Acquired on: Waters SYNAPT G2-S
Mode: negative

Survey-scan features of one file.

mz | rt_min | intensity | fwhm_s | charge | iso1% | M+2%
469.050 | 2.85 | 2.1e3 | 4 | - | - | -
369.096 | 2.85 | 1.6e3 | 4 | - | - | -
202.108 | 2.85 | 8.9e2 | 8 | - | - | -
136.040 | 2.85 | 8.1e2 | 4 | - | - | -
307.175 | 2.85 | 7.6e2 | 12 | - | - | -
213.067 | 2.85 | 7.1e2 | 3 | - | - | -
237.075 | 2.85 | 3.9e2 | 11 | - | - | -
262.012 | 2.85 | 3.8e2 | 7 | - | - | -
203.081 | 2.85 | 2.2e2 | 6 | - | - | -
293.015 | 2.87 | 2.1e3 | 9 | 1 | 20 | 60
418.206 | 2.87 | 1.8e3 | 4 | - | - | -
243.123 | 2.87 | 1.8e3 | 5 | - | - | -
233.042 | 2.87 | 1.7e3 | 3 | - | - | -
332.115 | 2.87 | 1.6e3 | 9 | 1 | 26 | -
121.066 | 2.87 | 1.6e3 | 6 | - | - | -
295.129 | 2.87 | 1.4e3 | 5 | - | - | -
119.050 | 2.87 | 1.1e3 | 5 | - | - | -
244.118 | 2.87 | 1.0e3 | 7 | - | - | -
187.134 | 2.87 | 9.2e2 | 5 | - | - | -
264.980 | 2.87 | 8.3e2 | 3 | - | - | -
358.195 | 2.87 | 5.3e2 | 6 | - | - | -
301.037 | 2.87 | 5.1e2 | 17 | - | - | -
270.007 | 2.87 | 4.9e2 | 35 | - | - | -
445.206 | 2.87 | 4.9e2 | 14 | - | - | -
343.138 | 2.87 | 4.4e2 | 4 | - | - | -
255.134 | 2.87 | 4.2e2 | 4 | - | - | -
301.054 | 2.87 | 3.5e2 | 8 | - | - | -
397.115 | 2.87 | 3.5e2 | 6 | - | - | -
199.996 | 2.87 | 2.6e2 | 12 | - | - | -
311.149 | 2.87 | 2.3e2 | 14 | - | - | -
373.148 | 2.88 | 1.9e3 | 4 | - | - | -
263.149 | 2.88 | 1.7e3 | 5 | - | - | -
257.102 | 2.88 | 1.2e3 | 5 | - | - | -
245.139 | 2.88 | 6.7e2 | 13 | - | - | -
367.141 | 2.88 | 6.6e2 | 14 | - | - | -
246.006 | 2.88 | 6.0e2 | 14 | - | - | -
392.136 | 2.88 | 6.0e2 | 15 | - | - | -
220.992 | 2.88 | 5.5e2 | 5 | - | - | -
382.056 | 2.88 | 3.8e2 | 11 | - | - | -
252.085 | 2.90 | 2.0e3 | 6 | - | - | -
